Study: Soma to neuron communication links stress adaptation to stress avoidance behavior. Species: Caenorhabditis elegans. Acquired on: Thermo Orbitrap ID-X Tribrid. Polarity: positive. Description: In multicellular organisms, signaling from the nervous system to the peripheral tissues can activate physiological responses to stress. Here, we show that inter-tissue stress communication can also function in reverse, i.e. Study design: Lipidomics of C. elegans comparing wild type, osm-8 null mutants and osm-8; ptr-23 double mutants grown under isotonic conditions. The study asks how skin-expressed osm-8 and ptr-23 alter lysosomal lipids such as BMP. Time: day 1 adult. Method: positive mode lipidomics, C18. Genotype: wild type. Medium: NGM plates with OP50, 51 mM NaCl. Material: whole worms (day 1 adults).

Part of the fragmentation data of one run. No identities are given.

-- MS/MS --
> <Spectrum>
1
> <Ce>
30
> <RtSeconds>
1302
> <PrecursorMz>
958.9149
| Peak m/z | Int. |
| :-: | :-: |
| 144.0605 | 30 |
| 508.0450 | 32 |
| 592.9510 | 28 |
| 645.5811 | 100 |
| 659.5978 | 54 |
| 661.6188 | 43 |

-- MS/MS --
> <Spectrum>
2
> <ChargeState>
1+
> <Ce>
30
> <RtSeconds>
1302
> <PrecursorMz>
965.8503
| Peak m/z | Int. |
| :-: | :-: |
| 174.1277 | 2 |
| 302.0066 | 3 |
| 625.5145 | 4 |
| 647.6022 | 4 |
| 669.5745 | 6 |
| 865.7933 | 2 |
| 866.9246 | 3 |
| 965.8513 | 100 |

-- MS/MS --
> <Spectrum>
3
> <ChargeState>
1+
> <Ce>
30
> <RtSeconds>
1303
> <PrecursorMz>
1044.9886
| Peak m/z | Int. |
| :-: | :-: |
| 109.2571 | 76 |
| 402.0695 | 85 |
| 735.2299 | 92 |
| 819.3363 | 100 |

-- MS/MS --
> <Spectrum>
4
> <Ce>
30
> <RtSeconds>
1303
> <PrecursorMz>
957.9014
| Peak m/z | Int. |
| :-: | :-: |
| 222.9071 | 86 |
| 287.7546 | 93 |
| 453.4061 | 84 |
| 632.6166 | 95 |
| 645.5815 | 97 |
| 894.5597 | 100 |

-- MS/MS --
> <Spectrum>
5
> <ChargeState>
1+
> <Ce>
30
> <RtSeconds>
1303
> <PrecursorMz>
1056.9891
| Peak m/z | Int. |
| :-: | :-: |
| 177.4710 | 91 |
| 288.1903 | 96 |
| 400.6690 | 95 |
| 1030.3438 | 100 |

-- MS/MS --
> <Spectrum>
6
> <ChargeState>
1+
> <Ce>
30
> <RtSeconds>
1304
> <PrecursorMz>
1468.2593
| Peak m/z | Int. |
| :-: | :-: |
| 153.5161 | 87 |
| 315.6898 | 91 |
| 490.6578 | 94 |
| 1122.2136 | 100 |

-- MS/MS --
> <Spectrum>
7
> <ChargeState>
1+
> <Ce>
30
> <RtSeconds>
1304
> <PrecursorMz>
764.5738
| Peak m/z | Int. |
| :-: | :-: |
| 102.1274 | 100 |

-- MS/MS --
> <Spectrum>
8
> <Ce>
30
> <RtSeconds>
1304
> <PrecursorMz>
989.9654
| Peak m/z | Int. |
| :-: | :-: |
| 109.1014 | 33 |
| 121.1018 | 27 |
| 260.7970 | 16 |
| 384.1931 | 20 |
| 561.4865 | 28 |
| 562.4948 | 24 |
| 604.5416 | 43 |
| 623.1075 | 15 |
| 643.3398 | 19 |
| 674.6230 | 18 |
| 689.6461 | 65 |
| 690.6442 | 100 |
| 691.6548 | 32 |
| 692.6591 | 37 |
| 705.6716 | 18 |
| 717.6600 | 18 |
| 718.6871 | 20 |
| 730.6786 | 28 |
| 777.8781 | 16 |
| 849.1295 | 16 |

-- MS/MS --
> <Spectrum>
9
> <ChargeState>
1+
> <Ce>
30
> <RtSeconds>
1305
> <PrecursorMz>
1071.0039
| Peak m/z | Int. |
| :-: | :-: |
| 156.1693 | 76 |
| 265.1223 | 82 |
| 277.9920 | 100 |
| 933.3981 | 97 |

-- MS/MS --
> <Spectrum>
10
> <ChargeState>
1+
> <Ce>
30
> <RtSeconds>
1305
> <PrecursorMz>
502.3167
| Peak m/z | Int. |
| :-: | :-: |
| 62.3994 | 13 |
| 67.3788 | 13 |
| 88.1118 | 100 |
| 135.4751 | 15 |
| 136.7598 | 14 |
| 188.9147 | 14 |
| 325.0034 | 14 |

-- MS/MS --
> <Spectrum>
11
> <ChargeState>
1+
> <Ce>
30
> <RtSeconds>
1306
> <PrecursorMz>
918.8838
| Peak m/z | Int. |
| :-: | :-: |
| 106.8559 | 30 |
| 137.1331 | 30 |
| 153.8552 | 27 |
| 251.9825 | 31 |
| 422.6645 | 33 |
| 563.5016 | 44 |
| 577.5197 | 31 |
| 591.5411 | 38 |
| 607.5709 | 59 |
| 619.5668 | 97 |
| 620.5904 | 49 |
| 621.5909 | 100 |
| 633.5803 | 57 |
| 635.5957 | 85 |

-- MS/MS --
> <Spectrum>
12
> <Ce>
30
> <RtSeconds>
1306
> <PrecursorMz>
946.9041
| Peak m/z | Int. |
| :-: | :-: |
| 102.1276 | 19 |
| 109.1017 | 25 |
| 269.2671 | 17 |
| 420.8787 | 16 |
| 589.5214 | 26 |
| 603.5352 | 45 |
| 631.5771 | 23 |
| 633.5796 | 88 |
| 647.5958 | 97 |
| 648.6091 | 20 |
| 661.6116 | 100 |
| 767.0786 | 17 |
